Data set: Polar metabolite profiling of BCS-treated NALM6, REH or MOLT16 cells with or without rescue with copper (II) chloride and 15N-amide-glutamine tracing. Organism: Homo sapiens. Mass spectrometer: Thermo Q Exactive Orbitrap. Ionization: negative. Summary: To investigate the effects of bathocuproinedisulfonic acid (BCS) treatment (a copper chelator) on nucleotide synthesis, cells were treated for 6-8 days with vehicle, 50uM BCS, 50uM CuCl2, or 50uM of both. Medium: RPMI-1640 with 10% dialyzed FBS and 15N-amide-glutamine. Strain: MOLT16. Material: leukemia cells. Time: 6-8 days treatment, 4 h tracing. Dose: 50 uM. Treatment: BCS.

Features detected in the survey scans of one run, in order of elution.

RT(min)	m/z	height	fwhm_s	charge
2.49	230.106	1.5e5	6	-
2.49	137.048	1.5e5	7	-
2.49	172.053	1.5e5	7	-
2.49	112.006	1.4e5	84	-
2.49	225.091	1.4e5	6	-
2.49	226.075	1.4e5	6	-
2.49	399.052	1.3e5	5	-
2.49	255.101	1.3e5	6	-
2.49	241.085	1.3e5	6	-
2.51	201.983	1.8e5	56	-
2.54	381.982	1.1e6	13	1
2.54	182.988	5.3e5	15	-
2.59	774.545	1.4e5	16	-
2.64	178.986	2.0e5	16	-
2.64	112.990	1.5e5	15	-
2.66	192.068	1.8e5	18	-
2.69	179.990	1.6e5	47	-
2.69	148.025	1.3e5	16	-
2.71	261.938	6.8e5	15	1
2.71	126.013	6.2e5	15	-
2.71	128.010	2.2e5	13	-
2.74	260.029	3.3e5	22	2
2.74	101.061	2.8e5	33	-
2.74	364.062	2.1e5	15	-
2.74	847.001	1.7e5	15	-
2.76	310.004	2.4e5	13	1
2.76	259.533	9.1e5	30	-
2.79	112.989	1.5e5	7	-
2.81	170.010	3.4e5	13	-
2.81	413.943	2.3e5	17	-
2.81	171.989	2.1e5	31	-
2.81	149.002	1.8e5	24	-
2.81	143.073	1.8e5	56	-
2.81	200.004	1.7e5	27	-
2.81	139.025	1.5e5	25	-
2.84	149.995	1.3e5	13	-
2.86	122.997	2.0e5	65	-
2.89	178.985	2.3e5	18	-
2.89	190.056	1.7e5	21	-
2.89	198.005	1.5e5	39	-
2.89	107.993	1.4e5	34	-
2.90	519.070	1.9e5	30	-
2.93	132.058	1.7e6	6	-
2.93	148.053	1.4e6	6	-
2.93	121.054	1.3e6	6	-
2.93	122.038	1.3e6	6	-
2.93	107.038	1.2e6	6	-
2.93	136.053	1.2e6	6	-
2.93	134.038	1.0e6	6	-
2.93	145.054	1.0e6	6	-
2.93	163.064	9.9e5	6	-
2.93	137.037	7.9e5	36	-
2.93	125.037	7.2e5	6	-
2.93	95.025	7.2e5	6	-
2.93	172.959	7.0e5	7	-
2.93	175.064	6.9e5	6	-
2.93	118.043	6.8e5	6	-
2.93	133.054	6.7e5	6	-
2.93	111.022	6.5e5	6	-
2.93	171.069	6.2e5	6	-
2.93	209.004	6.2e5	71	-
2.93	157.054	6.0e5	6	-
2.93	179.058	5.9e5	6	-
2.93	131.038	5.8e5	6	-
2.93	150.069	5.7e5	6	-
2.93	162.069	5.4e5	6	-
2.93	108.022	5.3e5	6	-
2.93	159.069	5.2e5	6	-
2.93	135.069	5.2e5	6	-
2.93	189.079	5.0e5	6	-
2.93	166.064	4.9e5	6	-
2.93	177.080	4.8e5	6	-
2.93	152.048	4.6e5	6	-
2.93	164.048	4.6e5	6	-
2.93	113.037	4.4e5	6	-
2.93	97.041	4.3e5	6	-
2.93	139.053	4.3e5	6	-
2.93	160.053	4.2e5	4	-
2.93	161.048	4.2e5	6	-
2.93	257.982	4.1e5	3	-
2.93	187.064	4.1e5	6	-
2.93	149.048	4.0e5	6	-
2.93	193.074	4.0e5	4	-
2.93	147.069	3.7e5	6	-
2.93	205.074	3.7e5	4	-
2.93	138.069	3.7e5	6	-
2.93	178.064	3.5e5	6	-
2.93	202.075	3.4e5	6	-
2.93	150.032	3.4e5	6	-
2.93	107.026	3.3e5	6	-
2.93	146.038	3.3e5	6	-
2.93	186.080	3.0e5	6	-
2.93	138.033	3.0e5	6	-
2.93	144.058	3.0e5	6	-
2.93	154.949	3.0e5	9	-
2.93	127.053	3.0e5	4	-
2.93	123.022	2.8e5	7	-
2.93	198.080	2.8e5	6	-
2.93	191.059	2.7e5	6	-
2.93	173.048	2.7e5	4	-
2.93	216.090	2.7e5	4	-
2.93	116.027	2.7e5	9	-
2.93	146.074	2.6e5	4	-
2.93	232.926	2.4e5	4	-
2.93	112.042	2.4e5	10	-
2.93	94.030	2.3e5	6	-
2.93	201.079	2.3e5	6	-
2.93	105.047	2.2e5	6	-
2.93	232.085	2.0e5	3	-
2.93	90.010	1.9e5	10	-
2.93	417.063	1.8e5	4	-
2.93	228.090	1.8e5	4	-
2.93	225.091	1.8e5	4	-
2.93	399.052	1.8e5	3	-
2.93	162.033	1.7e5	10	-
2.93	139.017	1.7e5	12	-
2.93	230.069	1.6e5	4	-
2.93	241.085	1.5e5	4	-
2.93	244.085	1.5e5	4	-
2.93	230.106	1.5e5	3	-
2.93	259.095	1.5e5	3	-
2.93	255.101	1.4e5	4	-
2.93	246.101	1.4e5	4	-
2.93	140.037	1.4e5	28	-
2.93	258.100	1.4e5	4	-
2.93	168.014	1.4e5	47	-
2.93	165.032	1.3e5	22	-
2.93	403.048	1.3e5	4	-
2.96	366.971	1.0e6	16	-
2.96	533.993	3.4e5	12	1
2.96	260.035	1.8e5	21	-
2.96	353.050	1.7e5	14	1
2.96	415.008	1.3e5	24	-
2.98	121.031	1.4e6	19	-
2.98	407.002	3.5e5	24	-
2.98	868.572	1.3e5	16	-
3.01	397.948	5.5e5	25	-
3.01	120.022	2.6e5	18	-
3.03	378.988	1.8e5	6	-
3.08	178.985	2.5e5	12	-
3.08	148.989	1.4e5	19	-
3.16	202.037	2.6e5	15	-
3.16	179.058	2.3e5	12	-
3.16	178.986	2.3e5	18	-
3.16	178.987	1.8e5	7	-
3.16	149.002	1.4e5	7	-
3.18	564.004	1.3e5	12	-
3.26	110.993	1.9e6	9	-
3.26	152.048	2.5e5	7	-
3.26	178.063	1.6e5	7	-
3.26	138.032	1.6e5	9	-
3.26	150.032	1.5e5	4	-
3.26	135.022	1.4e5	15	-
3.28	232.925	1.4e5	26	-
3.28	382.974	7.8e5	6	1
3.28	132.058	7.8e5	18	-
3.28	223.986	6.3e5	55	-
3.28	136.053	5.4e5	12	-
3.28	448.966	4.8e5	25	1
3.28	145.054	4.7e5	10	-
3.28	171.069	3.7e5	18	-
3.28	157.053	3.5e5	15	-
3.28	175.064	3.3e5	10	-
3.28	131.038	3.1e5	6	-
3.28	138.069	1.7e5	6	-
3.28	177.080	1.6e5	10	-
3.28	204.977	1.5e5	7	-
3.28	370.930	1.4e5	9	-
3.30	447.976	1.0e6	47	-
3.30	378.990	6.6e5	22	1
3.31	149.999	1.7e6	85	-
3.31	180.989	1.7e6	84	-
3.31	122.009	1.1e6	16	-
3.31	150.991	1.1e6	87	-
3.31	186.006	4.3e5	18	-
3.31	179.002	2.6e5	59	-
3.31	129.057	2.5e5	74	-
3.31	151.007	2.3e5	9	-
3.31	140.001	2.1e5	13	-
3.31	257.031	2.1e5	10	-
3.31	179.000	2.0e5	43	-
3.31	167.000	1.5e5	16	-
3.33	319.970	2.0e6	22	1
3.33	462.900	2.2e5	28	-
3.33	166.986	2.0e5	59	-
3.33	413.960	1.7e5	11	-
3.33	287.998	1.5e5	19	-
3.35	89.025	1.3e6	18	-
3.35	135.032	1.0e6	25	-
3.35	161.011	8.1e5	15	-
3.35	290.980	6.6e5	30	1
3.35	71.014	2.9e5	29	-
3.35	87.045	2.5e5	15	-
3.35	106.997	1.4e5	10	-
3.38	152.000	3.0e5	16	-
3.38	153.990	2.0e5	6	-
3.38	171.014	1.7e5	10	-
3.38	160.053	1.6e5	12	-
3.38	178.987	1.6e5	6	-
3.38	171.104	1.5e5	6	-
3.38	140.973	1.3e5	7	-
3.40	448.920	3.6e5	22	-
3.43	842.556	1.4e5	9	-
3.45	274.985	2.0e6	30	-
3.45	147.022	1.9e6	91	-
3.45	220.020	9.6e5	3	-
3.45	194.012	9.4e5	32	-
3.45	412.956	8.4e5	25	-
3.45	490.882	6.4e5	40	-
3.45	168.968	5.6e5	35	-
3.45	552.937	5.2e5	8	1
3.45	383.966	4.9e5	3	-
3.45	195.005	4.8e5	38	-
3.45	224.979	4.2e5	3	-
3.45	427.174	4.2e5	7	-
3.45	110.038	3.9e5	10	-
3.45	426.710	3.3e5	6	-
3.45	245.972	2.7e5	10	-
3.45	184.953	2.7e5	12	-
3.45	392.987	2.6e5	26	-
3.45	169.009	2.6e5	15	-
3.45	179.992	2.4e5	29	-
3.45	426.890	2.2e5	6	-
3.45	258.008	2.2e5	4	-
3.45	597.014	2.0e5	23	-
3.45	169.016	1.7e5	6	-
3.45	84.009	1.6e5	10	-
3.45	229.036	1.6e5	7	-
3.45	492.878	1.5e5	40	-
3.45	257.031	1.4e5	4	-
3.45	112.042	1.4e5	6	-
3.48	426.697	2.2e5	7	-
3.48	187.949	2.1e5	9	-
3.48	139.025	1.5e5	40	-
3.50	198.978	7.4e5	25	-
3.50	85.030	3.8e5	35	-
3.50	127.969	1.4e5	12	-
3.50	280.984	1.4e5	4	-
3.52	414.938	1.4e5	10	-
3.52	80.965	1.4e6	44	-
3.52	876.865	4.7e5	12	-
3.52	398.979	4.3e5	4	-
3.52	846.589	3.0e5	9	-
3.52	269.031	1.3e5	4	-
3.55	260.923	6.1e5	34	-
3.55	177.998	1.6e5	25	-
3.55	100.041	1.6e5	7	-
3.55	81.976	1.4e5	9	-
3.57	854.883	2.0e6	15	1
3.57	152.973	1.9e6	47	-
3.57	293.969	1.8e6	27	-
3.57	340.954	1.7e6	13	-
3.57	426.907	1.6e6	20	1
3.57	161.991	1.2e6	85	-
3.57	73.030	1.1e6	13	-
3.57	115.005	9.0e5	13	-
3.57	220.020	8.5e5	3	-
3.57	87.009	6.9e5	17	-
3.57	223.986	6.8e5	4	-
3.57	426.977	6.4e5	16	-
3.57	426.703	6.2e5	3	-
3.57	83.014	5.0e5	15	-
3.57	152.984	4.9e5	16	-
3.57	106.737	4.4e5	20	-
3.57	152.985	3.8e5	10	-
3.57	427.165	3.6e5	3	-
3.57	414.921	3.1e5	22	-
3.57	126.988	3.1e5	12	-
3.57	886.856	2.8e5	16	-
3.57	267.032	2.8e5	6	-
3.57	229.977	2.8e5	4	-
3.57	184.980	2.7e5	15	-
3.57	426.890	2.7e5	6	-
3.57	140.973	2.5e5	7	-
3.57	426.985	2.4e5	9	-
3.57	426.994	2.3e5	7	-
3.57	112.014	2.3e5	7	-
3.57	398.954	1.8e5	3	-
3.57	274.003	1.6e5	4	-
3.57	154.913	1.5e5	6	-
3.57	379.992	1.5e5	9	-
3.57	146.038	1.5e5	7	-
3.57	230.996	1.3e5	7	-
3.60	127.005	7.6e5	16	-
3.60	155.964	6.9e5	29	-
3.60	167.960	3.2e5	13	-
3.60	186.966	2.7e5	15	-
3.60	109.989	2.4e5	16	-
3.60	364.986	2.3e5	4	-
3.60	157.964	1.9e5	7	-
3.60	140.991	1.6e5	7	-
3.60	349.009	1.5e5	4	-
3.62	366.970	4.5e5	14	-
3.62	427.172	3.4e5	13	-
3.65	151.965	1.2e6	48	-
3.65	145.054	6.9e5	12	-
3.65	130.043	5.6e5	15	-
3.65	366.989	5.5e5	17	-
3.65	216.934	5.2e5	23	-
3.65	214.973	4.9e5	9	-
3.65	153.990	4.9e5	16	-
3.65	159.069	3.8e5	6	-
3.65	133.054	3.5e5	9	-
3.65	154.998	2.9e5	6	-
3.65	426.698	2.8e5	3	-
3.65	381.982	2.5e5	6	-
3.67	213.983	1.5e6	16	-
3.67	212.966	1.3e6	26	-
3.67	92.014	6.0e5	20	-
3.67	136.053	5.4e5	12	-
3.67	107.038	4.7e5	6	-
3.67	106.997	4.6e5	12	-
3.67	122.038	4.3e5	10	-
3.67	120.011	4.3e5	35	-
3.67	163.064	4.2e5	10	-
3.67	145.016	4.1e5	29	-
3.67	191.021	4.1e5	28	-
3.67	171.069	3.4e5	6	-
3.67	153.068	3.1e5	10	-
3.67	380.987	3.0e5	3	-
3.67	150.069	2.9e5	10	-
3.67	80.981	2.5e5	17	-
3.67	284.268	2.2e5	8	-
3.67	275.013	1.6e5	3	-
3.69	291.957	1.8e6	33	-
3.69	258.977	2.4e5	6	-
3.69	368.975	2.0e5	12	-
3.69	136.996	1.1e6	87	-
3.69	167.990	1.1e6	48	-
3.69	141.957	5.9e5	33	-
3.69	113.962	5.8e5	26	-
3.69	144.960	4.0e5	22	-
3.69	151.053	2.9e5	10	-
3.69	108.005	2.6e5	6	-
3.69	335.948	2.4e5	22	-
3.69	308.960	2.1e5	17	-
3.72	823.914	2.1e6	10	1
3.72	294.961	1.8e6	16	-
3.72	339.962	1.6e6	12	1
3.72	520.965	9.8e5	6	-
3.72	383.951	5.9e5	14	-
3.72	165.994	5.6e5	16	-
3.72	131.038	5.5e5	13	-
3.72	154.995	4.7e5	9	-
3.72	322.981	4.6e5	13	-
3.72	111.988	3.5e5	16	-
3.72	109.989	3.1e5	7	-
3.72	261.990	3.0e5	7	-
3.72	236.999	1.4e5	4	-
3.74	200.957	7.4e5	28	-
3.74	123.058	7.1e5	17	-
3.74	98.991	3.9e5	6	-
3.74	92.998	2.9e5	9	-
3.77	114.970	1.8e6	45	-
3.77	183.001	1.0e6	16	-
3.77	202.988	5.9e5	9	-
3.77	108.977	4.6e5	22	-
3.77	126.992	4.3e5	10	-
3.77	109.985	4.2e5	9	-
3.77	306.842	4.0e5	3	-
3.77	241.975	3.9e5	3	-
3.79	302.967	5.8e5	32	-
3.79	230.996	2.6e5	7	-
3.79	106.997	1.5e6	9	-
3.79	153.008	1.2e6	44	-
3.79	95.014	5.6e5	7	-
3.79	258.026	3.8e5	5	-
3.81	394.758	1.8e6	9	-
3.81	618.956	1.7e6	8	-
3.81	520.965	1.0e6	12	-
3.81	306.968	8.0e5	7	-
3.81	277.990	4.6e5	8	-
3.82	257.876	2.2e6	4	-
3.82	394.764	1.2e6	9	-
3.82	190.971	8.9e5	15	-
3.82	258.008	6.0e5	7	-
3.82	351.012	5.9e5	12	-
3.82	384.944	5.5e5	26	-
3.82	243.991	4.7e5	12	-
3.82	291.950	3.9e5	22	-
3.82	274.001	3.7e5	6	-
3.84	92.014	8.5e5	9	-
3.84	173.008	7.2e5	6	-
3.84	231.955	5.4e5	13	-
3.84	293.953	4.7e5	6	-
3.86	394.753	2.2e6	3	-
3.86	257.956	1.2e6	6	-
3.86	156.967	9.4e5	29	-
3.86	394.916	8.4e5	7	-
3.86	310.978	6.9e5	6	-
3.86	245.972	6.5e5	14	-
3.86	396.176	4.8e5	6	-
3.86	155.989	4.6e5	6	-
3.88	261.959	1.1e6	37	-
3.89	94.996	1.6e6	15	-
3.89	185.962	1.3e6	30	-
3.89	380.986	7.4e5	7	-
3.89	258.025	6.7e5	8	-
3.89	290.958	6.0e5	16	-
3.91	194.012	1.0e6	10	-
